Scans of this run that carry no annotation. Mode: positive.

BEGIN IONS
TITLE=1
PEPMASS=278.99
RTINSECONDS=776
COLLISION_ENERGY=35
86.12 6
88.14 2
130.09 3
132.04 78
148.00 100
END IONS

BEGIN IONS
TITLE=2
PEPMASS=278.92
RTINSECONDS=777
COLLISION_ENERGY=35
86.12 6
87.98 2
130.07 3
132.04 83
148.03 100
END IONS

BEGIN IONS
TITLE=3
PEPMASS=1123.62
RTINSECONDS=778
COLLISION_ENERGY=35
863.37 3
898.49 2
994.64 7
995.63 4
1037.64 4
1038.63 3
1065.67 100
1066.67 61
1067.66 15
1095.62 3
1096.71 2
1105.70 23
1106.73 15
1107.74 5
END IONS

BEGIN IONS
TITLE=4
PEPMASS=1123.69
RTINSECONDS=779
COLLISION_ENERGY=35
863.45 2
864.51 2
994.59 7
995.57 4
996.72 2
1037.65 4
1038.65 3
1065.62 100
1066.64 57
1067.69 19
1095.77 4
1105.68 25
1106.68 15
1107.65 7
END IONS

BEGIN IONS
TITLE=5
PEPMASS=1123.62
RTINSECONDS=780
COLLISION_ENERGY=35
863.49 3
898.56 2
994.57 6
995.59 4
1037.63 3
1038.65 2
1065.58 100
1066.63 65
1067.65 20
1095.73 3
1096.74 2
1105.65 21
1106.67 15
1107.75 5
END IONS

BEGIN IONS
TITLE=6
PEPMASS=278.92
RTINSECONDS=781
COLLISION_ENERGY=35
86.00 6
88.07 2
130.09 3
132.15 85
148.04 100
END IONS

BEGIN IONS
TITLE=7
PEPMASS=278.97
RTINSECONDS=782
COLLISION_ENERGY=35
86.08 5
87.96 2
130.08 4
132.03 80
148.03 100
END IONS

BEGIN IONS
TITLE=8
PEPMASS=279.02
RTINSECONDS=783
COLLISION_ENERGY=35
86.11 5
88.02 2
130.05 4
132.08 83
147.99 100
END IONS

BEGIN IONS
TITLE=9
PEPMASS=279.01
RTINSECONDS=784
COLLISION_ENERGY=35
86.07 5
88.06 2
130.03 4
132.10 86
148.01 100
END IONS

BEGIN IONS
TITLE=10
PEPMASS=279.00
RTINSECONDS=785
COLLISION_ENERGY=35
86.12 5
88.12 1
130.05 3
132.05 81
148.00 100
END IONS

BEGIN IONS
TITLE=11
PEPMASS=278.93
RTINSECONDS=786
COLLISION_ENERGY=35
86.02 6
88.04 1
130.02 4
132.10 80
147.96 100
END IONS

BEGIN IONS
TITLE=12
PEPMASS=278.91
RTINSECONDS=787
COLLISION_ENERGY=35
86.10 7
87.95 2
129.98 3
132.08 88
147.96 100
END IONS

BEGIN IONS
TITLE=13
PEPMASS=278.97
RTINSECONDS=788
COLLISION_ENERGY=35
86.14 5
88.04 2
130.00 3
132.07 87
147.99 100
END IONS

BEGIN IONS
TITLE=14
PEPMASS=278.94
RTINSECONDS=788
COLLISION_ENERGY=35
86.12 5
88.06 1
130.03 3
132.15 76
147.99 100
END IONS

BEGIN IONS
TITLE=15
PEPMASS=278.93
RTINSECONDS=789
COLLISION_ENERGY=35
86.13 6
88.06 1
130.07 3
132.10 83
148.01 100
END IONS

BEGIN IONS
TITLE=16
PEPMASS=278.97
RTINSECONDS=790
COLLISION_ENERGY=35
86.07 5
87.97 2
130.09 4
132.09 83
148.01 100
END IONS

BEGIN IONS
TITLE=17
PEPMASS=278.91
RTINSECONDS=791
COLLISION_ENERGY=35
86.13 6
87.99 1
130.03 3
132.19 84
147.98 100
END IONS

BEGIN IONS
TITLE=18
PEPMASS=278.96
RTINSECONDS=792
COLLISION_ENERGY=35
86.08 6
88.09 2
130.00 3
132.11 79
148.01 100
END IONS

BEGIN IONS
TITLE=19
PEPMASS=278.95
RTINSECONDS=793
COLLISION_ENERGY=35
86.11 6
88.06 2
130.01 3
132.07 82
148.05 100
END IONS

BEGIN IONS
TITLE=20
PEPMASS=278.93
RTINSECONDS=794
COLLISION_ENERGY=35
86.03 6
87.99 1
130.05 4
132.05 80
148.01 100
END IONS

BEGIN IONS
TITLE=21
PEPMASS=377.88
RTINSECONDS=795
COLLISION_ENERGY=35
308.01 36
309.21 21
310.00 100
311.02 11
END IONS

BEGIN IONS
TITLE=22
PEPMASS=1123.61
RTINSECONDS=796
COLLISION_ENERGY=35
863.38 2
898.60 2
994.63 7
995.62 6
1037.56 4
1038.63 3
1065.60 100
1066.60 65
1067.62 21
1095.53 4
1096.65 2
1105.63 25
1106.62 16
1107.63 6
END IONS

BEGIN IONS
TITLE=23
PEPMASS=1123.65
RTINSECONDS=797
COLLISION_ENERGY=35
863.31 2
881.52 2
994.59 6
995.53 4
1037.52 3
1038.60 4
1065.60 100
1066.61 60
1067.60 19
1095.65 4
1096.67 2
1105.60 24
1106.58 13
1107.70 5
END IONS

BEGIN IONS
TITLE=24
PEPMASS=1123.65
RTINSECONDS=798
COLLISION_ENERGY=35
863.41 2
864.63 2
994.63 8
995.61 5
1037.65 3
1038.75 2
1065.63 100
1066.67 62
1067.63 20
1095.58 3
1096.64 3
1105.63 25
1106.68 16
1107.66 6
END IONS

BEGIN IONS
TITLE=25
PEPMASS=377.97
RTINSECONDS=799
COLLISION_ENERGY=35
308.04 12
309.17 21
310.00 100
310.96 10
END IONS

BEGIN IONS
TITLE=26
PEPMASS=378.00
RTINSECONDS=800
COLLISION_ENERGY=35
307.92 5
309.14 22
309.91 100
310.95 13
359.98 1
END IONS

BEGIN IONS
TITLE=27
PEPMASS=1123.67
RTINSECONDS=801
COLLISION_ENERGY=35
863.29 2
994.58 7
995.64 3
1037.66 4
1038.57 2
1061.63 2
1065.65 100
1066.61 57
1067.59 20
1095.56 2
1096.69 2
1105.68 22
1106.68 15
1107.69 4
END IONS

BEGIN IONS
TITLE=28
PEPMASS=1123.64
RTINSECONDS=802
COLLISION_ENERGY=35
863.40 2
898.68 2
994.57 7
995.52 5
1037.64 3
1038.75 3
1065.60 100
1066.62 56
1067.75 19
1095.74 3
1096.80 2
1105.61 23
1106.69 15
1107.75 4
END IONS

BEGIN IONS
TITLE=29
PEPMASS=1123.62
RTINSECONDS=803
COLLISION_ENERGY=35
863.43 2
898.65 2
994.48 9
995.56 5
1037.67 4
1038.60 2
1065.61 100
1066.64 58
1067.76 18
1095.65 3
1096.78 2
1105.63 22
1106.67 16
1107.69 6
END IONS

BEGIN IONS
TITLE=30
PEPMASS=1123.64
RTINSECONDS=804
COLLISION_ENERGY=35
863.41 3
898.57 2
994.64 8
995.55 4
1037.60 4
1038.58 3
1065.58 100
1066.64 56
1067.57 18
1095.56 3
1096.66 3
1105.62 24
1106.68 13
1107.68 4
END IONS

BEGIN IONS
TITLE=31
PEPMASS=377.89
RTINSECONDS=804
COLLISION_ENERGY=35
307.96 38
309.21 30
309.98 100
310.99 13
END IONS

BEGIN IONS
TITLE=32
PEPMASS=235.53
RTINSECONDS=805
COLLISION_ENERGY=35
85.99 100
87.01 5
88.09 2
149.17 1
195.03 1
216.05 1
217.05 2
END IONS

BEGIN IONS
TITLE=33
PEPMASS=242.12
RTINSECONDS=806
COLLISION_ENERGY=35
103.02 9
130.89 2
148.96 11
168.09 100
169.18 2
196.15 3
224.88 1
END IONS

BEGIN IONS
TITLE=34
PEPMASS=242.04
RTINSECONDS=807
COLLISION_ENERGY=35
102.95 9
130.92 1
148.92 10
168.07 100
169.12 3
196.15 2
225.05 1
END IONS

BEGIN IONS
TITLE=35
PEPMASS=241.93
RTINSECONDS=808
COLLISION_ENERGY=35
102.95 9
130.85 2
148.97 10
168.09 100
169.13 2
196.14 1
END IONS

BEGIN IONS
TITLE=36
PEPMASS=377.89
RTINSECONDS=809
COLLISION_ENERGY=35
308.01 44
309.25 25
309.96 100
310.92 12
361.10 1
END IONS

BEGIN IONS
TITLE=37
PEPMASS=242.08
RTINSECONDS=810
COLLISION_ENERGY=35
103.06 9
130.92 2
148.97 11
168.05 100
169.02 4
196.10 2
225.02 1
END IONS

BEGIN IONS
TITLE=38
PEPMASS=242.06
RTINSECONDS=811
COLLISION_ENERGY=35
102.96 8
130.97 2
148.94 9
168.07 100
169.14 3
196.15 1
END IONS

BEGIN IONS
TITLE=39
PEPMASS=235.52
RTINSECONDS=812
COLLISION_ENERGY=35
86.04 100
87.13 6
88.09 2
149.07 4
195.08 1
216.03 2
217.13 2
218.06 2
END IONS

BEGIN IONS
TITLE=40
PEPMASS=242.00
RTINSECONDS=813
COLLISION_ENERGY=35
103.02 9
130.94 2
149.08 10
168.06 100
169.12 2
196.10 2
225.09 1
END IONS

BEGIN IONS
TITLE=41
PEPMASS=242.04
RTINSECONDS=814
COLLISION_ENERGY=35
102.96 8
131.07 1
148.95 10
168.04 100
169.12 3
196.15 2
END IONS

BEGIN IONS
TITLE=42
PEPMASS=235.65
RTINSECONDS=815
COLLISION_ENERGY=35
85.98 100
87.02 6
88.02 2
149.07 1
195.11 1
216.13 2
217.03 1
218.03 1
219.19 1
END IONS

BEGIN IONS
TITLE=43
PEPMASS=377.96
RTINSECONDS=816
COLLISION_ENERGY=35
215.13 1
308.01 7
309.17 19
310.01 100
311.07 11
END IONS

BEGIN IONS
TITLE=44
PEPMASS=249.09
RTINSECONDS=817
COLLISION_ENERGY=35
100.95 5
114.94 32
115.97 2
117.13 13
132.95 1
134.83 1
149.05 2
168.09 1
172.99 100
173.99 5
175.06 8
190.96 1
231.02 6
END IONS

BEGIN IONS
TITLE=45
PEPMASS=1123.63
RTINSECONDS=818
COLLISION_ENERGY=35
863.49 3
864.57 1
994.53 7
995.60 3
1037.54 4
1038.62 3
1065.61 100
1066.64 64
1067.72 21
1095.62 2
1096.61 2
1105.64 25
1106.67 17
1107.69 5
END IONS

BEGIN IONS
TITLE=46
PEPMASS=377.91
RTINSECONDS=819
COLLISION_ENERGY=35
307.95 18
308.98 12
309.93 100
310.94 11
END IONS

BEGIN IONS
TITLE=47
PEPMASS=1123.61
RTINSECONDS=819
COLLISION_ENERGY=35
863.64 2
994.53 8
995.59 4
1037.67 3
1038.78 3
1061.67 1
1065.69 100
1066.66 62
1067.65 17
1095.71 3
1096.68 2
1105.71 24
1106.72 16
1107.71 4
END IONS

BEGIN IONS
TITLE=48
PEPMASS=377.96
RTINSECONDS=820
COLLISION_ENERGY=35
307.97 8
309.13 20
309.95 100
310.94 14
END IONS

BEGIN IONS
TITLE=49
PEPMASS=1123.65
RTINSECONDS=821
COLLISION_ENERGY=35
863.46 2
898.45 2
994.58 7
995.70 4
1037.60 3
1038.63 1
1065.65 100
1066.61 56
1067.71 21
1095.66 3
1096.78 2
1105.69 21
1106.68 17
1107.66 5
END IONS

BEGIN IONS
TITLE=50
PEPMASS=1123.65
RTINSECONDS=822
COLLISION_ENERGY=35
863.54 3
898.78 2
994.55 8
995.60 7
1037.61 3
1038.66 3
1065.67 100
1066.66 62
1067.61 21
1095.63 4
1096.69 2
1105.66 23
1106.68 17
1107.66 5
END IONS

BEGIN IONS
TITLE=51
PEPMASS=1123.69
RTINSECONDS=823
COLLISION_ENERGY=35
863.48 3
864.44 2
898.56 3
994.59 8
995.62 4
1037.69 4
1038.64 2
1065.59 100
1066.60 63
1067.70 16
1095.60 3
1105.67 25
1106.62 13
1107.60 5
END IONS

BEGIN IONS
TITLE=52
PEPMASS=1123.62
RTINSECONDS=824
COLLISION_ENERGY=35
863.52 2
864.48 2
994.65 7
995.70 4
1037.62 4
1038.69 3
1065.59 100
1066.61 61
1067.62 18
1095.66 3
1096.64 3
1105.65 23
1106.70 16
1107.78 4
END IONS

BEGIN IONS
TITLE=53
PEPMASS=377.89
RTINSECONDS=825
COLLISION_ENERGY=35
307.96 27
309.11 19
309.96 100
310.97 10
360.16 1
END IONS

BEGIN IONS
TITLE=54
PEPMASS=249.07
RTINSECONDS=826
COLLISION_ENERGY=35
101.03 6
114.93 30
116.21 3
117.09 11
133.05 2
172.99 100
174.00 4
174.95 8
191.10 1
230.13 2
231.07 5
END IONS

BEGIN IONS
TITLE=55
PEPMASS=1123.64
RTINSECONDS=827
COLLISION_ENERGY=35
863.55 3
948.60 2
994.70 7
995.77 4
1037.66 3
1062.02 2
1065.63 100
1066.64 61
1067.58 16
1095.67 3
1096.69 2
1105.63 21
1106.66 15
1107.75 8
END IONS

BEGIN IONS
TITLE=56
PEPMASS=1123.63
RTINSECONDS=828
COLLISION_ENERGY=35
863.44 3
948.65 2
994.57 7
995.56 4
1037.70 3
1038.60 3
1065.56 100
1066.61 66
1067.63 20
1095.58 4
1096.75 2
1105.64 26
1106.68 16
1107.69 4
END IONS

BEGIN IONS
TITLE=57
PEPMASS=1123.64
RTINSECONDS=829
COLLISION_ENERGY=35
863.45 3
994.57 7
995.63 5
996.66 2
1037.52 3
1038.60 2
1065.62 100
1066.64 54
1067.73 19
1095.51 3
1096.71 2
1105.64 23
1106.64 14
1107.66 5
END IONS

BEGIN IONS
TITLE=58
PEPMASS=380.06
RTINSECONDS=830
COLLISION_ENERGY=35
132.09 2
173.08 4
249.05 100
250.15 2
309.94 7
310.93 21
311.93 49
313.01 6
360.16 1
361.10 1
362.16 1
END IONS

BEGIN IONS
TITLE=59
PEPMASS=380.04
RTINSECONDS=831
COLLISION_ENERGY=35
132.08 2
173.01 4
231.13 1
249.08 100
249.91 2
310.03 6
311.07 25
311.99 44
313.08 6
360.29 1
361.07 1
362.18 1
END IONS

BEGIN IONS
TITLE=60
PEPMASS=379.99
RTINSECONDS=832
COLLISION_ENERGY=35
132.03 2
173.04 5
231.09 1
249.04 100
309.96 12
311.00 20
311.99 46
313.09 6
360.07 2
361.13 2
362.18 1
363.15 1
END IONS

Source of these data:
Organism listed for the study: Lotus japonicus
Acquired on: LTQ-FT (Thermo Fisher Scientific)
Run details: organism: Lotus japonicus; tissue: flower; ecotype: B-129
Project: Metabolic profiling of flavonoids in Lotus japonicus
